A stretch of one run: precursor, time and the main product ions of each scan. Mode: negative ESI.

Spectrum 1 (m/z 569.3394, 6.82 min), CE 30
tall, >50%: 391.235. short, <15%: 392.238,505.322,523.333.

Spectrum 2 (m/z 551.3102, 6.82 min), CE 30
tall, >50%: 551.310. short, <15%: 152.997,209.102,237.097,239.112,264.084,265.091,322.089,337.149,365.179,391.235,393.201,394.219,395.228,493.232,494.230,507.353,511.243.

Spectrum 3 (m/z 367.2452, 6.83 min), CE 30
tall, >50%: 150.130,261.171.

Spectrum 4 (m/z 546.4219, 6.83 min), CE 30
tall, >50%: 546.422. short, <15%: 96.961,511.174.

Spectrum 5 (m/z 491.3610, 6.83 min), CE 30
tall, >50%: 433.265. medium, 15-50%: 96.961. short, <15%: 331.269,434.266,445.355.

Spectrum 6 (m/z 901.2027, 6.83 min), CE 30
tall, >50%: 116.929. medium, 15-50%: 114.935,535.098,555.101,575.110,750.465. short, <15%: 152.996,279.233,495.085,515.088,595.118,615.124,635.127,655.130,675.154,747.466,768.467,842.538.

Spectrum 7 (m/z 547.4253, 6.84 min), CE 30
tall, >50%: 547.425. medium, 15-50%: 96.960. short, <15%: 146.062,157.136,178.924,259.146,287.177,304.208,424.386,487.384,503.381,511.171,529.183,529.320.

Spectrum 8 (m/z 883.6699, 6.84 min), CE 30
tall, >50%: 705.500. medium, 15-50%: 331.266,706.499,819.586,823.672. short, <15%: 116.929,168.044,279.234,283.266,284.268,303.233,332.271,333.282,518.198,533.223,625.258,820.591,824.681.

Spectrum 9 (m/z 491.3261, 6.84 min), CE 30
tall, >50%: 491.321. medium, 15-50%: 96.961,433.265. short, <15%: 331.269,434.268,445.356.

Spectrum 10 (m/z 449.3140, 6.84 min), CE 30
tall, >50%: 271.033. medium, 15-50%: 110.892,135.946,391.217,400.940,420.238.

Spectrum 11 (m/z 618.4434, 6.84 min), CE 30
tall, >50%: 618.443. short, <15%: 78.959,80.106,255.237,269.213,366.233,463.286,480.678,511.170.

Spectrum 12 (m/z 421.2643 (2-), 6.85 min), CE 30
tall, >50%: 421.264. short, <15%: 96.960,185.314,217.015,304.244,367.499,677.232.

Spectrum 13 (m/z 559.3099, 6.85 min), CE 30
tall, >50%: 175.041,391.236. medium, 15-50%: 73.954,94.034,225.186,229.882,390.953,505.304. short, <15%: 64.898.

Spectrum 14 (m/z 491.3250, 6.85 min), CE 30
tall, >50%: 433.265,491.321. medium, 15-50%: 96.960. short, <15%: 434.268,445.354.

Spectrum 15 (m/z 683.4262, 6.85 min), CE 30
tall, >50%: 505.322. short, <15%: 269.249,506.323.

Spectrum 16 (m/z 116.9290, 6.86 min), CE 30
tall, >50%: 116.929. short, <15%: 99.926.

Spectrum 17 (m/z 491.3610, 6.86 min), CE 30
tall, >50%: 434.266,435.264. medium, 15-50%: 96.961. short, <15%: 54.927,54.998,100.977,150.049,188.771,433.264.

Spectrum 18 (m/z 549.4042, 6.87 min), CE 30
tall, >50%: 549.405. medium, 15-50%: 487.385,488.388. short, <15%: 60.009,60.935,61.046,96.960,152.996,241.218,242.222,269.251,489.387,505.307,505.394,506.399.

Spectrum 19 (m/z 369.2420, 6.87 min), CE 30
tall, >50%: 323.332. medium, 15-50%: 168.990,323.155.

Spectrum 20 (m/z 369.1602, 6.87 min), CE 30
tall, >50%: 323.333. medium, 15-50%: 168.990,209.068,323.155. short, <15%: 111.082,118.994,150.826,151.959,191.057,218.988,323.285,324.155,324.336,335.915,337.237,351.290.

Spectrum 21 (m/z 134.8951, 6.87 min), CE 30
tall, >50%: 134.895. short, <15%: 134.048,134.868.

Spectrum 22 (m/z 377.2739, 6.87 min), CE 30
tall, >50%: 50.423,52.816,53.674,55.907,56.110,87.310,102.624,203.015.

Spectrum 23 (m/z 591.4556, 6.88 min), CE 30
tall, >50%: 96.961,511.475. medium, 15-50%: 350.240. short, <15%: 152.997,255.234,257.213,279.234,336.224,351.241,392.247,393.251,512.477,529.433,531.413.

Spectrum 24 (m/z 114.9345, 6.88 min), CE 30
tall, >50%: 114.935. short, <15%: 71.014,97.932.

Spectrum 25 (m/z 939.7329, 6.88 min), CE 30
tall, >50%: 116.929. medium, 15-50%: 279.236,543.213,763.557. short, <15%: 113.979,241.220,281.252.

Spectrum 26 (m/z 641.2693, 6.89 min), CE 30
tall, >50%: 116.929,463.275,505.321. medium, 15-50%: 78.959,307.206. short, <15%: 84.102,333.212,464.279,470.217,471.217,506.335,507.325,508.327,509.318,594.549,595.373,595.558.

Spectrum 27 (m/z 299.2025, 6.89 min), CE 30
tall, >50%: 299.203. short, <15%: 74.094,282.998.

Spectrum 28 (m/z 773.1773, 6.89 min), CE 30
tall, >50%: 281.250. medium, 15-50%: 283.265. short, <15%: 116.929,152.996,168.044,178.885,196.895,279.233,282.253,284.269,309.282,641.001.

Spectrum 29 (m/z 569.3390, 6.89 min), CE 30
tall, >50%: 391.235. short, <15%: 392.238,505.324,523.333.

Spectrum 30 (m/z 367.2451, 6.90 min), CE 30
tall, >50%: 349.171. medium, 15-50%: 309.104. short, <15%: 60.071,126.022,264.712,299.203,349.277,350.174,351.150.

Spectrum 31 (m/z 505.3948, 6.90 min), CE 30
tall, >50%: 505.395. short, <15%: 56.156,96.960,459.329.

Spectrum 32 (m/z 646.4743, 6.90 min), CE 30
tall, >50%: 646.471. medium, 15-50%: 255.234,571.442. short, <15%: 78.959,96.960,152.996,241.218,346.921,388.968,391.228,409.238,461.010,469.213,514.169,572.445,583.301,627.523,628.526.

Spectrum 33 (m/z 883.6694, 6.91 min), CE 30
tall, >50%: 705.501. medium, 15-50%: 283.265,706.510,819.592,823.674. short, <15%: 116.929,152.996,168.044,202.132,279.235,303.234,331.267,332.268,333.282,518.198,533.219,625.256,677.633.

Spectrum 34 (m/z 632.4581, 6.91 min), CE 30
tall, >50%: 632.458. short, <15%: 283.229,299.203,300.206,348.223,366.233,461.099,462.100,463.097,464.098,586.301.

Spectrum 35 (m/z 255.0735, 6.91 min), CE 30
tall, >50%: 82.833.

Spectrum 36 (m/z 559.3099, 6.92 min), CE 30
tall, >50%: 391.235. medium, 15-50%: 96.961,175.040,227.203,479.449,513.347. short, <15%: 61.988,79.958,80.965,116.929,259.153,281.248,392.235,523.328,535.403.

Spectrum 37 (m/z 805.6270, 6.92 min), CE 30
tall, >50%: 281.250,627.524. medium, 15-50%: 255.234,282.253,628.527. short, <15%: 168.044,224.070,253.218,256.237,283.265,480.312,481.315,741.612,745.570,759.624.

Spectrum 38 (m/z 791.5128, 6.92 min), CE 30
tall, >50%: 791.512. short, <15%: 87.948,88.059,96.960,100.934,116.929,152.997,241.219,255.234,279.234,281.249,282.253,283.266,641.001,642.000,689.467,700.345,774.486.

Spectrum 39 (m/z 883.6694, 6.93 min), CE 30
tall, >50%: 241.012,279.234,283.264,303.235,333.281,706.506. medium, 15-50%: 116.929,152.997,168.043,419.259,705.504,707.505,820.593,824.668. short, <15%: 255.234,581.311,625.255,825.701.

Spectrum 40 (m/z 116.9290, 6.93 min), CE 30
tall, >50%: 116.929. short, <15%: 99.926.

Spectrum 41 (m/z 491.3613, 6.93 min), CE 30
tall, >50%: 433.265. short, <15%: 257.271,331.267,434.265,445.355.

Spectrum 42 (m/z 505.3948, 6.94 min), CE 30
tall, >50%: 96.960. medium, 15-50%: 98.956,461.099. short, <15%: 98.964,100.023,238.053,462.098.

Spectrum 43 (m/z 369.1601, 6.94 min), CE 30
tall, >50%: 323.157,323.332. medium, 15-50%: 168.990. short, <15%: 75.978.

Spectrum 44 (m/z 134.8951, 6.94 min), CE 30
tall, >50%: 134.895. short, <15%: 102.930.

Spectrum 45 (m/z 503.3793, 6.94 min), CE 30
tall, >50%: 503.379. short, <15%: 55.932,56.044,96.961.

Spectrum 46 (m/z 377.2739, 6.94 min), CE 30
tall, >50%: 104.435,133.957,217.443,218.173,236.611,371.325.

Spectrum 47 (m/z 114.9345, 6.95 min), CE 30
tall, >50%: 114.935. short, <15%: 97.932.

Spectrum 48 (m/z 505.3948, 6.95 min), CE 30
tall, >50%: 96.961,98.956,462.102. medium, 15-50%: 72.998,221.780,372.420,431.115,452.760,463.099.

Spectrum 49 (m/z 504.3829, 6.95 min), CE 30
tall, >50%: 504.383. medium, 15-50%: 96.960. short, <15%: 55.932,56.044,74.049,79.958,131.098,196.155,261.988,459.327.

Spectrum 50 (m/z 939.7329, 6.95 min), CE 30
tall, >50%: 116.929. medium, 15-50%: 279.234,528.189. short, <15%: 117.929,282.347,382.445.

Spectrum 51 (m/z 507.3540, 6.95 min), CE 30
tall, >50%: 96.961. medium, 15-50%: 461.097.

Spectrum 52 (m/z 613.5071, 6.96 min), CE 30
tall, >50%: 409.203. medium, 15-50%: 281.249,348.920,381.208,388.970,390.966,463.005,477.265,568.537. short, <15%: 80.966,273.077,346.921,347.921,350.237,389.971,391.966,410.206,505.055.

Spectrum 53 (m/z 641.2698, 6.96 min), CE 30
tall, >50%: 116.929,463.276,505.322. medium, 15-50%: 307.206. short, <15%: 78.960,79.059,96.961,117.929,193.233,333.212,463.104,464.277,470.217,471.217,472.220,506.327,508.325,594.544.

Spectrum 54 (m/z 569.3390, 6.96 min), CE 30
tall, >50%: 391.235. short, <15%: 392.238,505.324,523.333.

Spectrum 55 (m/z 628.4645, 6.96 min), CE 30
tall, >50%: 583.301,628.465. medium, 15-50%: 461.099. short, <15%: 69.942,70.072,96.960,136.929,255.233,297.248,451.203,575.187,582.549.

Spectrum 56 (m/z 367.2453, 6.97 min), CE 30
tall, >50%: 270.183,304.856.

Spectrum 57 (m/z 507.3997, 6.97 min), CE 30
tall, >50%: 507.405. short, <15%: 96.961,329.003,461.099,462.101.

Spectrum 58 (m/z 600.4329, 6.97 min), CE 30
tall, >50%: 600.432. short, <15%: 79.958,80.966,294.245,348.222,511.170,554.513.

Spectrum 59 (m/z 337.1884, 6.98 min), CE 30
tall, >50%: 291.184. medium, 15-50%: 64.975,249.963.

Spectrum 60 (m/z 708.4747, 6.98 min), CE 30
tall, >50%: 708.475. short, <15%: 96.960,152.997,241.218,242.221,255.234,269.249,279.233,388.968,583.301.

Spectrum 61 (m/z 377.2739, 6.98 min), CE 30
tall, >50%: 182.061,266.279,295.100,310.123. medium, 15-50%: 142.091.

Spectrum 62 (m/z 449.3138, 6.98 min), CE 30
tall, >50%: 271.033,391.218. medium, 15-50%: 59.014,96.961,269.035,270.036,387.329,389.307. short, <15%: 116.073,131.049,139.825,152.996,159.085,272.033,331.268,353.345,393.197,404.463.

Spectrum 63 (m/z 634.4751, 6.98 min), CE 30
tall, >50%: 634.474. short, <15%: 96.960,350.237,503.056,559.440.

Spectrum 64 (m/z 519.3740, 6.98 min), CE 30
tall, >50%: 519.374. medium, 15-50%: 459.353. short, <15%: 59.014,96.961,185.043,341.074,383.121,423.418,460.357,497.904.

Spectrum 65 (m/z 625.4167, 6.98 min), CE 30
tall, >50%: 625.416. short, <15%: 69.492.

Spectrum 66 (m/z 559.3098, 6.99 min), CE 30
tall, >50%: 391.236. medium, 15-50%: 96.865,96.960,198.029,227.202,530.762.

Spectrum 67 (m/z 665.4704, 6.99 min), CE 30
tall, >50%: 665.469. short, <15%: 73.943,74.054,96.961,116.929,152.998,227.203,255.234,279.234,409.248.

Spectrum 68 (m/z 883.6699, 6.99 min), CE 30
tall, >50%: 283.265,303.232,706.505. medium, 15-50%: 116.929,152.996,241.012,279.234,333.280,419.258,581.316,705.503,707.501,820.591. short, <15%: 168.043,255.233,626.262,805.624,824.664.

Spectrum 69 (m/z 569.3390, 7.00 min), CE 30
tall, >50%: 391.236,392.238,393.236. short, <15%: 80.966,391.302,394.235,506.323,507.325,524.340,525.338.

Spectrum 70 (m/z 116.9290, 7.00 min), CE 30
tall, >50%: 116.929. short, <15%: 99.926.

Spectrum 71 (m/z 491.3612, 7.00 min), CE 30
tall, >50%: 433.265. short, <15%: 235.101,420.155,434.268,445.356.

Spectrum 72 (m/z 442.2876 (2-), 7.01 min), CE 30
tall, >50%: 442.288. short, <15%: 95.214,170.045,532.822,770.558.

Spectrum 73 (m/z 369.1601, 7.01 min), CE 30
tall, >50%: 323.334. medium, 15-50%: 130.089,168.990,209.068,323.156. short, <15%: 255.896,324.332.

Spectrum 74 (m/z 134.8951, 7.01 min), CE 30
tall, >50%: 134.895. short, <15%: 134.048,134.868,134.922,134.939.

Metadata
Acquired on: Thermo Orbitrap Exploris 120
Group: thermophile
Strain: isolate DR1
Method: negative ion mode
Material: sterilized milk culture
Treatment: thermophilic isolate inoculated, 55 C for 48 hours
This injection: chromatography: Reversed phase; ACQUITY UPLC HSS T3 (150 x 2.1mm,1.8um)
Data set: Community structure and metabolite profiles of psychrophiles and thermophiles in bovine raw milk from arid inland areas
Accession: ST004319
